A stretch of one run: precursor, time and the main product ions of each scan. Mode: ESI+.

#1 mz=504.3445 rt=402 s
104.108 22.7
171.028 9.9
176.991 16.2
270.163 10.1
313.265 10.3
319.201 10.1
353.236 10.7
445.269 100.0
446.270 40.6
459.248 13.1

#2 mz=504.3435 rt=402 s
104.108 12.4
184.073 9.6
194.168 8.7
239.236 8.5
302.177 8.8
445.269 100.0
446.272 34.0
447.278 12.4
461.256 10.4
470.858 8.8

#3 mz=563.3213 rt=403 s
104.106 36.5
155.087 19.9
315.188 19.5
358.142 19.9
445.276 26.3
467.216 22.9
499.296 23.7
512.308 22.0
560.475 20.8
563.321 100.0

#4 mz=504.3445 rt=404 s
104.107 66.4
192.096 16.7
247.144 23.1
256.997 17.9
365.145 17.0
401.246 26.2
445.266 100.0
446.270 38.3
447.320 21.6
502.339 24.1

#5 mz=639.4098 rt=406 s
123.082 12.8
124.993 13.0
212.988 13.3
298.142 13.8
445.272 12.8
595.252 28.1
596.250 15.8
597.220 17.3
615.264 20.1
639.403 100.0

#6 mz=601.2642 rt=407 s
119.091 9.5
272.297 9.3
283.015 9.3
291.111 9.5
345.024 9.5
525.263 11.3
538.058 10.9
598.270 27.1
599.274 15.0
601.259 100.0

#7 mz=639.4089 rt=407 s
204.112 17.0
207.120 18.3
295.173 16.0
382.167 16.3
505.350 16.7
523.249 17.0
595.243 60.4
596.247 21.9
614.276 26.1
639.407 100.0

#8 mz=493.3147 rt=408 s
104.108 14.1
116.108 24.3
127.109 14.9
133.086 14.1
181.086 21.4
239.235 19.1
407.182 14.1
491.270 16.5
491.378 15.1
493.313 100.0

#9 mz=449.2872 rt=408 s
149.130 10.4
168.100 14.4
195.098 16.6
237.104 10.6
260.127 10.4
361.045 10.0
403.200 10.2
447.290 15.6
447.398 10.4
449.285 100.0

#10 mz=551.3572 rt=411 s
104.109 6.4
199.096 6.9
279.161 6.7
333.205 6.4
374.742 7.8
465.372 6.8
548.383 11.0
549.343 6.7
549.400 6.8
551.356 100.0

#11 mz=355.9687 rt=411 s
174.965 28.6
217.980 69.2
219.979 65.7
260.028 95.8
262.026 100.0
274.042 68.6
275.049 54.1
276.044 38.9
277.049 62.9
315.186 27.6

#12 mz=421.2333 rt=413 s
138.937 10.4
177.096 12.2
243.125 10.6
286.115 10.4
289.210 10.6
306.152 11.2
321.154 16.0
324.091 12.0
381.736 10.6
419.277 100.0

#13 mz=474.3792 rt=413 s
176.990 20.9
236.148 100.0
238.148 22.1
306.312 27.7
313.269 24.5
372.998 26.5
378.221 20.6
456.363 43.5
456.893 27.7
474.380 52.2

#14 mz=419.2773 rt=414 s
111.046 10.1
137.104 9.5
207.143 9.9
235.098 10.3
258.220 9.4
286.118 14.5
293.136 22.1
367.212 10.5
375.219 9.7
419.276 100.0

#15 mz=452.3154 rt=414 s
97.020 18.9
107.087 18.2
209.113 17.8
216.145 17.2
234.186 17.8
280.300 100.0
281.307 26.9
283.015 18.5
298.308 29.0
449.210 17.5

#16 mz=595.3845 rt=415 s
184.071 7.4
193.079 7.9
270.319 14.6
271.306 12.0
293.167 7.4
321.213 7.5
535.286 8.2
583.268 8.0
593.428 10.3
595.383 100.0

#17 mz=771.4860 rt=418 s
107.970 30.0
381.262 20.8
391.293 25.4
433.250 23.4
497.754 23.4
507.270 22.3
541.082 21.3
601.594 22.8
626.171 20.8
771.485 100.0

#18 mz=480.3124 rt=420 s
104.107 36.2
109.100 22.3
189.169 19.2
258.134 20.0
306.315 40.4
308.299 35.4
339.286 100.0
340.282 20.8
341.299 22.7
478.324 21.9

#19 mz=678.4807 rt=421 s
225.189 78.3
238.922 78.3
284.232 76.7
297.909 100.0
303.118 80.0
376.228 85.0
397.243 80.0
408.922 96.7
491.322 78.3
662.471 76.7

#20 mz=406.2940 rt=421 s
108.055 68.8
109.062 65.0
157.104 78.8
201.078 86.2
249.116 70.0
250.143 81.2
292.186 100.0
293.172 92.5
295.150 68.8
349.163 62.5

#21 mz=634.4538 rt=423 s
123.077 74.6
133.085 74.6
158.966 82.1
227.960 74.6
291.228 100.0
361.189 73.1
367.212 77.6
375.231 85.1
412.686 86.6
487.162 71.6

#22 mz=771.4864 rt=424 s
175.094 25.1
240.194 26.1
271.316 30.2
298.149 25.1
380.290 25.6
392.213 23.6
448.258 22.6
491.291 27.2
678.659 25.6
771.477 100.0

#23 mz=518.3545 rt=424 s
104.106 67.5
177.088 26.3
184.066 24.4
291.227 41.1
301.143 36.4
337.166 23.4
347.929 25.4
377.303 55.0
459.285 100.0
460.300 47.4

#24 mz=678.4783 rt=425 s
133.088 100.0
153.054 47.6
165.092 59.2
180.984 74.8
222.004 47.6
291.235 68.0
305.181 49.5
371.224 47.6
377.238 53.4
664.466 52.4

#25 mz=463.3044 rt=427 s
215.095 7.5
294.322 5.5
298.037 5.4
350.385 5.0
383.173 5.3
399.297 5.3
420.177 6.3
460.404 6.9
461.275 6.2
463.305 100.0

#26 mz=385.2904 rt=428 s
107.089 62.8
113.062 44.8
135.072 45.7
145.099 46.7
148.121 47.6
165.071 47.6
173.080 51.4
181.053 45.7
237.141 62.8
385.291 100.0

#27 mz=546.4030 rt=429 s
104.111 68.8
133.086 92.7
165.091 96.9
184.075 64.6
247.206 100.0
249.217 57.3
270.311 67.7
293.166 75.0
319.169 65.6
431.244 60.4

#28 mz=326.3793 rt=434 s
103.050 39.1
119.086 92.2
140.077 41.4
142.973 38.3
173.099 47.7
186.222 42.2
222.877 40.6
324.188 38.3
324.848 40.6
326.377 100.0

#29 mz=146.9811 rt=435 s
103.956 86.0
105.955 81.4
121.070 51.2
132.080 62.8
133.074 100.0

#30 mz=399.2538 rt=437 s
97.065 78.9
98.987 100.0
112.990 64.8
121.103 67.6
133.065 74.6
161.963 66.2
195.042 66.2
245.099 63.4
255.016 67.6
286.313 90.1

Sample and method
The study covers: Acropora, Porites
Instrument: maXis
Preparation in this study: Tissue discs extracted in 70% methanol/30% water; Bruker maXis qTOF, water-acetonitrile gradient with 0.1% formic acid, 0.5 ml/min, positive mode data-dependent MS/MS.
Material: coral or algae tissue disc
Extract: 70% methanol
Health: black reef (iron enriched)
Method: maXis qTOF positive mode
Dataset: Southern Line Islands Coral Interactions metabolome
